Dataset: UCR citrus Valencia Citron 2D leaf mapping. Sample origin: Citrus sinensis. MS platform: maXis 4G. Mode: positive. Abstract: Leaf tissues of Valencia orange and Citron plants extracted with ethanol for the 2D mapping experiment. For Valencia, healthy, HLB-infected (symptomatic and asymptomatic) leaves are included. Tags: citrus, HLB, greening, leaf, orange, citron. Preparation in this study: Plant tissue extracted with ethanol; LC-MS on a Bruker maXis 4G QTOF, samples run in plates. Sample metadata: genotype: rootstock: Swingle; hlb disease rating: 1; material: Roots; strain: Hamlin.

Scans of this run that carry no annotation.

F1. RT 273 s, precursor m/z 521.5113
507.498=100; 498.495=58; 395.486=30; 519.016=30; 509.997=22; 409.064=21; 386.474=19; 411.122=16; 469.915=16; 499.157=15

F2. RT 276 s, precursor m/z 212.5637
143.996=100; 180.027=72; 169.038=71; 200.031=60; 201.050=57; 168.011=46; 99.986=40; 163.959=39; 211.062=39; 151.096=36

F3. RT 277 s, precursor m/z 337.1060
337.109=100; 282.097=15; 229.096=10; 306.127=10; 268.070=9; 208.089=8; 292.106=8; 312.929=8; 273.123=7; 293.718=7

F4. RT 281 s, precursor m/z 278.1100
166.051=100; 278.110=67; 121.030=44; 113.059=32; 246.078=13; 236.950=9; 234.956=7; 176.908=7; 202.952=7; 98.976=6

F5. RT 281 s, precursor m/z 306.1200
134.061=100; 290.085=19; 259.099=18; 229.088=17; 281.074=15; 245.082=13; 283.044=11; 304.093=11; 130.051=10; 209.039=10

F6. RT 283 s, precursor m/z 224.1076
224.109=100; 105.033=99; 199.999=32; 77.048=7; 176.976=7; 106.038=7; 184.968=7; 195.059=6; 221.001=6; 138.968=5

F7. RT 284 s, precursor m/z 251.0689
251.072=100; 241.950=17; 121.066=15; 192.089=15; 237.042=14; 160.087=14; 181.049=14; 200.945=14; 226.994=11; 234.919=11

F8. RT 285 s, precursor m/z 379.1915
159.006=100; 281.887=12; 369.165=12; 363.017=12; 177.115=10; 161.066=10; 365.129=9; 371.090=9; 260.932=8; 272.101=8

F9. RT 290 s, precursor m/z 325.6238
302.103=100; 314.098=100; 305.106=88; 255.071=78; 211.079=76; 192.112=69; 241.084=69; 282.091=69; 285.110=68; 110.084=66

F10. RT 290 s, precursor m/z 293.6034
282.095=100; 147.095=29; 251.069=27; 229.084=20; 211.113=18; 220.092=16; 149.062=14; 262.100=14; 97.990=14; 107.075=13

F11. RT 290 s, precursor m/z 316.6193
282.095=100; 294.105=12; 273.089=11; 305.112=9; 95.013=6; 283.093=5; 149.063=5; 291.104=5; 215.084=4; 95.048=4

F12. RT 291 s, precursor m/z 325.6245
217.053=100; 282.094=100; 303.096=85; 241.046=83; 302.095=83; 271.099=82; 129.067=79; 95.011=76; 185.053=68; 292.074=67

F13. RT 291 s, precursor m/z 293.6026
282.091=100; 251.045=16; 291.092=15; 229.092=14; 245.094=12; 215.089=12; 196.971=11; 257.100=11; 183.078=11; 269.072=11

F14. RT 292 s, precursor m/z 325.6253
324.088=100; 284.832=77; 281.067=75; 183.078=69; 229.083=69; 285.118=67; 173.044=62; 145.061=58; 196.054=55; 275.076=53

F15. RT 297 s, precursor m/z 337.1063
337.108=100; 199.075=9; 190.216=7; 294.915=7; 188.090=7; 163.156=7; 280.703=6; 315.974=6; 314.384=6; 282.096=6

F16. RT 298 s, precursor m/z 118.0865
118.087=100; 109.000=15

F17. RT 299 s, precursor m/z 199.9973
176.978=100; 199.996=93; 176.019=26; 176.039=22; 193.004=21; 175.981=20; 145.008=17; 144.076=16; 144.037=15; 178.975=15

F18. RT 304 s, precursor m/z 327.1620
327.163=100; 270.075=34; 271.096=29; 239.072=23; 285.111=22; 183.080=19; 213.059=19; 272.101=18; 197.057=16; 205.047=16

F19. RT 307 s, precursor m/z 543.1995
283.096=100; 507.502=39; 519.005=15; 508.007=13; 498.496=12; 510.003=11; 284.100=9; 498.994=7; 510.502=7; 541.125=6

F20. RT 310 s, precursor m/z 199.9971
199.995=100; 176.984=93; 193.989=25; 176.001=25; 186.053=22; 98.894=17; 125.000=17; 160.955=16; 188.102=15; 170.959=14

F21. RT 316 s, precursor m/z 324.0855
324.090=100; 229.084=58; 322.141=27; 155.087=23; 285.112=19; 314.085=18; 110.952=18; 228.107=16; 257.080=15; 281.077=14

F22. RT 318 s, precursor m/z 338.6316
337.108=100; 234.089=24; 140.001=17; 216.114=17; 176.024=17; 158.009=17; 160.086=13; 274.103=13; 264.111=12; 273.112=12

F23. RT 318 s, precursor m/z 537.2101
537.209=100; 177.053=25; 507.496=16; 283.100=11; 517.241=8; 219.103=7; 534.191=6; 145.031=6; 205.052=6; 230.067=6

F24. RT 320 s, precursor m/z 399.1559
399.155=100; 150.055=72; 234.115=55; 168.065=45; 161.099=22; 145.065=15; 166.047=15; 232.090=14; 151.057=12; 187.073=11

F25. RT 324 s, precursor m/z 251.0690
251.069=100

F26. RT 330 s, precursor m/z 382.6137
371.104=100; 266.071=68; 380.110=37; 275.077=26; 257.067=22; 303.054=19; 362.101=17; 229.086=16; 285.046=7; 372.103=6

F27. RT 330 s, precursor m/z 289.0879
275.077=100; 266.071=76; 229.087=23; 257.065=19; 251.070=14; 285.044=7; 276.078=7; 269.080=6; 175.039=6; 248.058=6

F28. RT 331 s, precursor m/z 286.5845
275.076=100; 266.071=87; 257.067=31; 229.086=13; 273.071=12; 278.084=6; 175.040=6; 185.060=6; 285.044=6; 211.075=5

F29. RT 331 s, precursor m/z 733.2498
619.210=100; 229.086=91; 619.713=83; 363.078=66; 514.176=63; 345.064=41; 514.680=33; 505.173=33; 505.677=29; 620.211=25

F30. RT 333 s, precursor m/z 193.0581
193.058=100; 170.042=55; 161.034=55; 179.049=29; 135.046=20; 182.053=18; 133.041=12; 191.060=11; 183.996=10; 170.950=10

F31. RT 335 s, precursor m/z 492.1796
264.101=100; 282.112=21; 251.070=21; 265.105=12; 489.226=4; 264.054=3; 283.115=3; 305.126=3; 266.101=3; 269.087=3

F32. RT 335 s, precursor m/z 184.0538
170.041=100; 179.047=47; 161.037=40; 159.967=36; 105.031=15; 167.019=15; 163.957=12; 143.029=11; 152.038=11; 172.968=10

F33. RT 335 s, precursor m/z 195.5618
161.038=100; 170.044=85; 193.059=69; 179.047=44; 182.054=33; 184.055=25; 152.032=21; 174.972=15; 156.961=14; 191.057=9

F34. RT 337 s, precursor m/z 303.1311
240.110=100; 258.079=66; 287.079=64; 249.116=39; 269.068=30; 206.079=25; 218.113=21; 270.073=19; 264.099=18; 248.096=17

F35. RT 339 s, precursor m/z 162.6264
127.080=100; 149.112=89; 147.094=69; 84.960=66; 131.062=48; 132.030=43; 114.034=42; 134.096=40; 93.058=38; 120.081=38

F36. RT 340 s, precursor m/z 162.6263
161.037=100; 142.984=89; 157.978=87; 82.073=84; 147.060=76; 141.097=61; 121.105=53; 81.071=50; 127.077=39; 145.079=39

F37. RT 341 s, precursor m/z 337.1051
337.105=100; 194.862=8; 176.110=7; 335.222=6; 260.124=6; 187.039=5; 260.081=5; 231.032=5; 258.924=5; 296.896=5

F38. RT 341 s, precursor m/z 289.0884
275.078=100; 266.071=48; 229.088=27; 257.068=19; 161.035=11; 228.045=8; 276.079=8; 211.076=7; 251.065=7; 285.047=7

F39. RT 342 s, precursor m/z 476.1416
251.070=100; 269.077=31; 229.087=29; 371.105=28; 380.113=15; 266.069=14; 230.093=10; 252.062=8; 303.050=6; 257.064=5

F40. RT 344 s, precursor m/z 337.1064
337.106=100; 309.096=8; 199.115=8; 232.063=8; 317.106=8; 195.062=7; 305.081=7; 275.077=7; 293.100=7; 295.068=7

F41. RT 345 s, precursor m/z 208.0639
185.049=100; 208.063=82; 194.053=61; 176.040=23; 197.055=10; 156.025=9; 143.998=9; 183.079=9; 200.048=8; 84.960=8

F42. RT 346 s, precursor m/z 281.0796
281.079=100

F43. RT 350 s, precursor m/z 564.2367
306.147=100; 281.079=42; 307.152=26; 259.098=20; 337.105=11; 324.163=10; 299.090=8; 282.084=6; 304.156=5; 318.097=5

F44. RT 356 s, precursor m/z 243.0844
189.055=100; 227.070=98; 175.040=89; 217.088=77; 173.062=57; 189.026=47; 131.045=44; 154.078=44; 115.962=43; 201.046=43

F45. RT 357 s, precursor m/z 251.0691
251.072=100; 191.974=15; 234.949=15; 145.999=14; 195.052=13; 133.966=11; 116.989=10; 229.080=10; 246.083=9; 180.920=8

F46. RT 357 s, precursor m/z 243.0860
175.039=100; 97.993=92; 189.055=73; 173.059=65; 220.951=57; 201.027=53; 198.002=51; 223.086=45; 113.965=42; 203.076=40

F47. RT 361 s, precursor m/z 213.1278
213.130=100; 185.098=27; 171.080=25; 198.105=24; 172.089=20; 184.088=19; 145.066=16; 193.062=16; 183.082=13; 165.071=11

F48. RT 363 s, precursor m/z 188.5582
131.050=100; 187.041=27; 177.050=22; 176.047=17; 132.051=12; 185.048=11; 149.025=9; 175.061=9; 158.028=7; 184.964=7

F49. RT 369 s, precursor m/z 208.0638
176.041=100; 185.048=77; 194.052=49; 167.039=16; 198.069=14; 208.061=14; 158.030=12; 197.052=10; 189.022=9; 193.998=8

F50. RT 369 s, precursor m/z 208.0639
176.042=100; 185.047=90; 208.065=67; 194.053=39; 147.013=14; 185.139=14; 170.020=12; 155.016=11; 148.029=11; 148.048=11

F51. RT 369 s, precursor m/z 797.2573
281.080=100; 539.167=30; 299.090=27; 282.084=14; 540.171=9; 300.097=3; 322.107=2; 569.679=2; 283.082=2; 536.665=1

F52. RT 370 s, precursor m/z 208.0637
176.042=100; 194.051=66; 185.046=54; 125.988=31; 199.063=25; 84.959=20; 208.060=16; 179.030=15; 145.066=15; 167.004=15

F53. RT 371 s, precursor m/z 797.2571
281.079=100; 539.171=23; 299.091=22; 282.082=20; 540.178=11; 300.095=6; 565.248=4; 236.075=3; 541.172=3; 283.085=3

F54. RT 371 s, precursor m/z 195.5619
170.042=100; 193.054=65; 161.036=61; 179.044=42; 174.976=33; 184.054=21; 182.058=19; 164.043=15; 129.061=14; 169.954=11

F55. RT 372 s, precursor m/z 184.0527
170.044=100; 159.971=49; 179.043=42; 131.974=28; 161.037=25; 177.978=22; 182.046=18; 97.969=18; 182.063=18; 133.984=17

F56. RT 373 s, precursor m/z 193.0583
170.042=100; 161.039=54; 135.046=18; 183.084=13; 191.050=12; 193.059=12; 152.030=10; 184.057=10; 188.963=10; 129.022=10

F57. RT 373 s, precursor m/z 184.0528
170.042=100; 141.958=42; 161.038=34; 159.965=30; 179.052=27; 172.977=23; 184.055=23; 174.177=22; 142.986=20; 116.031=19

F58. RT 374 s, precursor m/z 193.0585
170.041=100; 179.046=52; 193.055=46; 135.044=33; 161.037=25; 190.073=17; 184.057=15; 145.039=13; 153.007=12; 182.018=12

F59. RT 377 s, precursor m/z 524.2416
280.132=100; 267.101=28; 281.136=18; 281.082=5; 268.105=4; 521.219=3; 298.142=2; 321.154=2; 282.141=2; 522.211=1

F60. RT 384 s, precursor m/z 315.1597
315.158=100; 203.034=78; 149.060=69; 286.068=26; 310.896=22; 246.089=16; 204.039=15; 211.073=14; 259.101=14; 285.275=14

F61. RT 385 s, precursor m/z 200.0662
177.050=100; 186.058=50; 176.977=43; 200.069=43; 176.046=39; 155.082=33; 89.962=28; 157.964=27; 195.981=24; 177.199=21

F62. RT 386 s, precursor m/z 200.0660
177.051=100; 200.067=57; 186.056=45; 176.016=38; 106.996=24; 183.082=21; 176.981=18; 167.042=17; 189.055=17; 171.041=14

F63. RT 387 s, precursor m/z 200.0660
177.050=100; 186.058=69; 200.066=39; 176.971=16; 194.991=16; 188.136=13; 195.062=13; 144.074=12; 182.068=12; 153.030=12

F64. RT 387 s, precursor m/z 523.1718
281.078=100; 299.091=34; 265.083=30; 282.083=13; 283.095=12; 507.498=11; 266.095=7; 280.100=7; 498.492=6; 280.137=6

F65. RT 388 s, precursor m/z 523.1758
281.080=100; 265.085=62; 507.999=26; 507.507=23; 498.497=21; 442.482=19; 523.179=19; 131.049=16; 229.087=15; 245.053=15

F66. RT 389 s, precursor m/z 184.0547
170.046=100; 159.972=69; 161.037=66; 179.051=61; 150.903=46; 182.050=45; 152.032=32; 115.980=31; 113.965=28; 134.019=28

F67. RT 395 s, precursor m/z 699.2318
376.117=100; 346.107=56; 354.136=38; 324.123=23; 377.118=20; 347.108=14; 355.139=7; 378.119=6; 428.107=4; 671.156=4

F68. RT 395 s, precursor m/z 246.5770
189.056=100; 175.041=42; 235.070=41; 187.042=24; 229.090=15; 147.043=14; 231.095=13; 131.050=12; 217.091=12; 188.041=11

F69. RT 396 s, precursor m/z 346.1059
245.118=100; 346.102=98; 322.110=32; 333.121=16; 246.123=13; 230.237=13; 313.100=10; 313.820=10; 314.112=9; 314.156=8

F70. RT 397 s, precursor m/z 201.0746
187.064=100; 178.057=99; 190.063=25; 201.071=21; 194.994=18; 192.065=17; 192.043=17; 176.980=16; 177.056=15; 158.037=14

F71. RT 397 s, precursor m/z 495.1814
267.099=100; 251.071=84; 269.082=44; 285.106=28; 184.076=18; 252.077=18; 268.104=15; 104.108=13; 274.083=12; 267.045=12

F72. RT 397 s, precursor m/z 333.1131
245.121=100; 331.191=41; 229.090=26; 296.298=20; 280.086=18; 298.105=15; 246.122=14; 328.379=14; 149.061=14; 289.083=14

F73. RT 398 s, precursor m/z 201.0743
178.058=100; 187.064=47; 201.072=24; 169.052=12; 173.954=5; 188.063=5; 189.242=5; 169.137=5; 198.175=5; 183.835=5

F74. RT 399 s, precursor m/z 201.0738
178.059=100; 187.063=81; 201.073=57; 176.981=20; 169.050=13; 189.901=9; 171.041=8; 190.064=8; 160.034=7; 148.044=6

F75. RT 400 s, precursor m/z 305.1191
291.108=100; 282.102=32; 245.115=9; 267.100=7; 282.331=5; 292.113=4; 285.110=3; 253.074=3; 262.066=3; 259.087=3

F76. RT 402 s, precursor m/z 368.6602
357.150=100; 177.046=33; 264.080=28; 323.657=28; 234.091=27; 216.032=26; 357.659=26; 195.053=26; 334.151=24; 255.854=22

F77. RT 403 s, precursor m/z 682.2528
659.240=100; 677.248=53; 660.232=46; 569.226=25; 316.111=18; 411.137=18; 568.224=17; 678.262=17; 161.134=16; 367.220=16

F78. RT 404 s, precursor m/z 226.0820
214.066=100; 175.039=78; 187.038=67; 203.069=58; 211.071=45; 131.050=33; 201.053=33; 213.054=28; 82.884=27; 173.057=27

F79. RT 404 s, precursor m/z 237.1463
212.071=100; 203.066=72; 215.076=34; 226.081=33; 224.081=16; 221.073=14; 235.084=9; 204.067=9; 194.059=6; 229.052=5

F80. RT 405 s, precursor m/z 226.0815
212.069=100; 175.040=100; 203.063=61; 215.079=33; 214.064=32; 127.114=28; 194.064=25; 213.058=25; 221.078=22; 171.044=21

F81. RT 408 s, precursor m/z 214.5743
212.072=100; 193.059=71; 203.068=63; 161.038=41; 191.045=34; 213.061=25; 162.018=21; 204.249=20; 143.993=17; 174.085=17

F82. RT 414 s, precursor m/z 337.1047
337.106=100; 335.128=55; 229.084=14; 195.054=12; 219.089=10; 304.677=10; 264.067=10; 148.123=9; 314.984=8; 125.057=8

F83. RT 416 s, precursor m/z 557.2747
557.274=100; 161.061=44; 395.185=25; 555.236=18; 143.086=16; 455.203=16; 335.163=14; 353.176=13; 393.213=10; 189.056=10

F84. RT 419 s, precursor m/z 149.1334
149.135=100; 128.021=20; 121.080=8; 144.980=8; 121.107=7; 88.079=7; 109.998=6; 107.088=6; 146.029=5

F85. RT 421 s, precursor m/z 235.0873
175.034=100; 235.085=68; 212.070=43; 184.040=43; 203.065=25; 193.047=18; 194.059=17; 226.086=16; 215.074=11; 229.994=9

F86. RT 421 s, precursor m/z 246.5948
189.057=100; 241.052=95; 203.064=77; 224.074=65; 187.042=63; 155.086=54; 193.046=53; 184.037=51; 131.053=49; 190.063=49

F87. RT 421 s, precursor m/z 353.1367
280.066=100; 308.099=97; 317.106=75; 303.056=68; 289.077=54; 257.082=48; 329.112=46; 331.053=38; 284.056=34; 258.088=32

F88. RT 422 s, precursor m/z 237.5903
175.035=100; 184.040=62; 203.068=46; 212.071=42; 235.090=38; 221.078=18; 166.029=12; 194.063=11; 187.046=11; 207.055=11

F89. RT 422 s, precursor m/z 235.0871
203.065=100; 175.036=94; 235.088=82; 184.040=73; 212.071=44; 194.061=25; 166.029=14; 226.086=13; 207.055=12; 193.043=11

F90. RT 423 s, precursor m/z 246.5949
189.058=100; 203.068=87; 241.050=65; 186.023=62; 214.055=54; 131.049=51; 190.059=45; 224.083=40; 197.064=35; 206.111=33

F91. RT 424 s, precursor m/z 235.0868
203.066=100; 175.035=87; 184.039=69; 235.088=43; 212.072=28; 226.085=18; 166.026=15; 175.201=12; 174.982=10; 227.948=10

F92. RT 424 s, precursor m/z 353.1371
218.118=100; 229.088=54; 317.104=51; 134.058=50; 331.120=49; 329.112=47; 205.088=46; 289.072=44; 303.051=43; 285.045=43

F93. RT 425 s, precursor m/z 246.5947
189.056=100; 131.049=35; 239.949=13; 224.062=13; 193.120=12; 234.065=11; 232.938=10; 233.126=8; 145.100=7; 194.901=7

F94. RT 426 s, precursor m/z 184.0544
170.043=100; 161.041=43; 179.054=30; 176.036=21; 159.966=20; 107.055=15; 116.001=15; 157.038=15; 159.943=14; 174.978=14

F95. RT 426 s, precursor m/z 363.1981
143.015=100; 363.198=64; 243.173=49; 337.067=16; 322.175=15; 161.024=15; 288.228=12; 339.032=11; 133.105=8; 264.068=8

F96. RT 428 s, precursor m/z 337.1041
337.106=100; 335.122=19; 284.094=15; 266.083=10; 312.933=9; 308.092=9; 232.069=9; 287.038=8; 264.940=7; 282.071=7

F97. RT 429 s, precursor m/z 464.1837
464.184=100; 265.084=67; 266.087=14; 222.088=13; 229.085=9; 297.879=7; 369.906=5; 239.057=5; 111.114=5; 293.865=5

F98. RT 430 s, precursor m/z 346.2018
176.072=100; 243.102=79; 189.055=23; 244.107=18; 187.036=16; 244.134=12; 201.055=8; 245.139=8; 226.124=7; 128.063=7

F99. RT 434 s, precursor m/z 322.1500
322.151=100; 281.165=84; 176.106=38; 219.175=28; 281.083=24; 296.189=23; 292.105=19; 294.074=16; 151.113=15; 297.200=12

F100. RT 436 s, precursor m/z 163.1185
163.118=100; 141.087=33; 149.122=26; 148.076=17; 134.100=9; 149.103=8; 106.067=7; 150.124=6; 135.086=6; 127.070=5

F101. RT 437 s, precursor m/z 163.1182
163.119=100; 121.090=25; 149.104=20; 149.122=20; 141.086=11; 127.070=9; 113.055=7; 148.076=7; 143.959=5; 106.075=5

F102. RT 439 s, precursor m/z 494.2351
494.231=100; 213.056=32; 476.220=31; 266.161=23; 224.149=16; 422.176=14; 260.143=13; 248.140=12; 184.077=10; 236.148=10

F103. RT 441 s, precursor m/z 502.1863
502.186=100; 286.072=59; 258.077=57; 287.075=11; 215.057=9; 259.077=6; 288.081=6; 242.281=5; 243.057=4; 381.283=3

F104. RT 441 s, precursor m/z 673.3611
673.366=100; 611.392=31; 571.283=23; 628.359=21; 612.396=18; 177.039=16; 627.358=14; 572.295=13; 645.360=11; 485.260=11

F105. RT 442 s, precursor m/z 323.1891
294.078=100; 281.078=69; 159.114=46; 147.120=36; 323.188=25; 299.091=24; 195.053=23; 203.094=19; 131.086=19; 95.052=18

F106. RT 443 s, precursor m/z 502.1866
502.187=100; 258.076=51; 286.072=50; 259.083=9; 457.174=9; 242.286=9; 381.285=6; 499.212=5; 287.072=5; 243.052=4

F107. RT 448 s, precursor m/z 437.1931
437.199=100; 419.182=22; 365.198=16; 235.077=15; 363.196=15; 189.055=14; 121.027=14; 155.093=12; 435.289=12; 206.137=10

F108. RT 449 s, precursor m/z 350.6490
218.071=100; 195.052=91; 177.044=52; 223.072=33; 233.087=30; 220.091=26; 349.144=26; 256.082=25; 109.073=24; 345.126=23

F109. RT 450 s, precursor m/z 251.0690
251.072=100; 200.943=21; 239.138=19; 172.955=17; 231.067=15; 181.042=15; 194.079=14; 230.001=14; 186.037=13; 139.130=12

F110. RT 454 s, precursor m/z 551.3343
551.332=100; 491.313=19; 268.171=19; 548.243=7; 492.313=5; 194.099=5; 266.149=5; 269.178=5; 200.108=5; 250.160=4

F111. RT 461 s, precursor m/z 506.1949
506.191=100; 265.084=59; 266.154=22; 313.149=14; 264.101=13; 266.082=7; 267.156=7; 281.080=7; 264.144=6; 504.238=6

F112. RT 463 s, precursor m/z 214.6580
193.126=100; 184.052=76; 193.057=76; 170.042=67; 185.061=67; 180.081=48; 152.031=46; 200.038=46; 122.091=45; 143.994=45

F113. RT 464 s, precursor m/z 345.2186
345.220=100; 233.095=29; 120.965=27; 251.097=13; 123.038=11; 343.235=10; 217.023=10; 273.079=9; 332.124=9; 159.086=8

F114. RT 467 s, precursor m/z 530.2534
189.056=100; 485.195=83; 203.072=32; 486.198=25; 190.059=17; 131.052=17; 530.245=13; 255.104=13; 229.091=11; 283.136=10

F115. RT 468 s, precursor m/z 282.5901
271.082=100; 280.089=28; 262.071=24; 177.049=8; 243.101=8; 276.338=7; 159.038=6; 281.059=6; 162.037=6; 262.763=6

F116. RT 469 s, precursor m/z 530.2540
485.195=100; 189.054=81; 203.071=44; 283.134=34; 486.212=32; 229.084=20; 286.078=17; 530.254=17; 175.041=17; 121.029=14

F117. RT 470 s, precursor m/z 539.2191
272.057=100; 539.218=82; 244.061=32; 521.204=26; 274.073=17; 250.158=15; 273.061=11; 522.213=11; 507.501=10; 245.065=8

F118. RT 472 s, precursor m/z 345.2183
343.228=100; 233.093=47; 314.684=30; 325.106=25; 324.139=20; 231.931=18; 120.966=17; 283.230=17; 287.326=17; 294.878=16
